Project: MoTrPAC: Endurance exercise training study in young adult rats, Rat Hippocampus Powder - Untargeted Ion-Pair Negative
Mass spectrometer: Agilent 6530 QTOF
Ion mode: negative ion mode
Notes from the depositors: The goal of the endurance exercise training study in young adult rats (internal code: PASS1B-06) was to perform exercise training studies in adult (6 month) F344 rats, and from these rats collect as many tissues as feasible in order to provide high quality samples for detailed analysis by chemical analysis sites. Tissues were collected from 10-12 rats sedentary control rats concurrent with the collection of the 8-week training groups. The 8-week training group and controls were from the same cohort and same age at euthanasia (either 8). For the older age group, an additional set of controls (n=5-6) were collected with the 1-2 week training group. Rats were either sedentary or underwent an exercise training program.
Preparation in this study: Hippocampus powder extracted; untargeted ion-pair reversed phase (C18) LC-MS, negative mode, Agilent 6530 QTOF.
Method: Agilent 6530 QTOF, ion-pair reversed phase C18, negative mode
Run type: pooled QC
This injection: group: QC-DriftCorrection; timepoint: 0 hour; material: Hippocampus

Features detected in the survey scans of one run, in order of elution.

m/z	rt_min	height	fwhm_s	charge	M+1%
1015.162	10.40	1.8e3	7	1	60
1166.459	10.40	1.7e3	5	1	48
689.087	10.40	1.7e3	6	-	-
672.129	10.40	1.4e3	9	-	-
1100.149	10.40	1.3e3	7	1	40
848.056	10.40	1.3e3	7	-	-
1037.146	10.40	1.3e3	6	-	-
347.048	10.40	1.2e3	7	-	-
1013.118	10.40	9.8e2	8	-	-
729.074	10.40	9.3e2	5	-	-
666.143	10.40	8.5e2	7	-	-
70.079	10.40	8.2e2	8	-	-
1174.127	10.40	7.6e2	7	-	-
771.095	10.40	7.4e2	9	-	-
949.211	10.41	3.3e3	4	1	33
832.061	10.41	3.0e3	7	1	46
667.107	10.41	2.9e3	6	1	26
68.244	10.41	2.7e3	7	-	-
749.113	10.41	2.7e3	6	1	36
1056.185	10.41	2.7e3	6	1	49
730.113	10.41	2.5e3	6	1	28
727.132	10.41	2.5e3	6	1	40
1075.185	10.41	2.4e3	6	1	45
128.036	10.41	2.3e3	7	-	-
146.046	10.41	2.3e3	6	-	-
991.134	10.41	2.2e3	6	1	47
96.010	10.41	2.2e3	5	-	-
976.217	10.41	2.0e3	6	-	-
1188.441	10.41	1.9e3	6	1	67
1158.132	10.41	1.9e3	5	1	57
933.246	10.41	1.6e3	5	1	51
1097.170	10.41	1.5e3	5	1	44
1180.115	10.41	1.3e3	7	-	-
1146.396	10.41	1.1e3	4	-	-
1053.204	10.41	9.7e2	7	-	-
95.157	10.41	8.6e2	5	-	-
67.996	10.41	8.5e2	4	-	-
1094.170	10.41	6.9e2	5	-	-
59.014	10.41	6.6e2	8	-	-
68.162	10.43	2.3e3	8	-	-
68.327	10.43	2.1e3	7	-	-
68.078	10.43	2.1e3	7	-	-
790.170	10.43	1.8e3	5	1	26
68.410	10.43	1.6e3	5	-	-
998.196	10.43	1.5e3	7	-	-
665.154	10.43	1.2e3	5	-	-
798.342	10.43	1.1e3	6	-	-
97.448	10.43	1.1e3	6	-	-
840.388	10.43	9.8e2	6	-	-
812.152	10.43	9.7e2	6	-	-
95.444	10.43	9.5e2	5	-	-
854.039	10.43	9.1e2	9	-	-
862.370	10.43	7.8e2	7	-	-
992.202	10.43	7.1e2	5	-	-
1013.182	10.45	1.5e3	9	1	68
69.993	10.45	1.3e3	7	-	-
997.182	10.45	1.2e3	7	-	-
823.154	10.45	1.1e3	8	-	-
1124.411	10.45	9.6e2	4	-	-
97.355	10.45	7.8e2	6	-	-
1191.657	10.46	3.4e3	19	1	63
996.384	10.46	8.2e2	6	-	-
1035.157	10.46	8.0e2	7	-	-
1136.190	10.48	3.0e3	3	-	-
1114.211	10.48	2.9e3	4	1	45
403.009	10.48	2.2e3	11	1	30
1158.169	10.48	1.7e3	3	-	-
810.122	10.50	3.2e3	6	1	47
832.099	10.50	2.5e3	7	1	37
709.091	10.50	1.6e3	5	1	50
743.025	10.50	8.9e2	6	-	-
609.078	10.50	6.8e2	8	-	-
587.098	10.51	2.8e3	6	-	-
693.190	10.51	2.0e3	6	-	-
854.083	10.51	1.8e3	5	-	-
191.020	10.51	1.3e3	9	-	-
1172.157	10.51	1.0e3	5	-	-
671.207	10.51	8.2e2	9	-	-
889.096	10.51	7.2e2	6	-	-
991.083	10.53	2.8e3	5	1	51
874.151	10.53	1.6e3	5	1	67
1013.057	10.53	1.4e3	4	-	-
1194.141	10.53	1.0e3	4	-	-
445.060	10.55	3.3e3	6	-	-
830.190	10.55	2.4e3	5	-	-
695.283	10.55	2.1e3	7	1	56
937.149	10.55	1.4e3	6	-	-
877.263	10.55	1.3e3	5	1	66
654.004	10.55	1.3e3	8	-	-
692.196	10.55	9.3e2	5	-	-
1035.041	10.55	7.7e2	5	-	-
972.137	10.55	7.5e2	4	-	-
345.135	10.56	3.5e3	6	1	36
1081.380	10.56	3.4e3	5	1	56
427.137	10.56	3.1e3	7	-	-
798.235	10.56	3.0e3	5	1	43
509.140	10.56	2.8e3	5	1	29
591.143	10.56	1.9e3	5	-	-
569.026	10.56	1.8e3	6	-	-
600.067	10.58	9.3e2	7	-	-
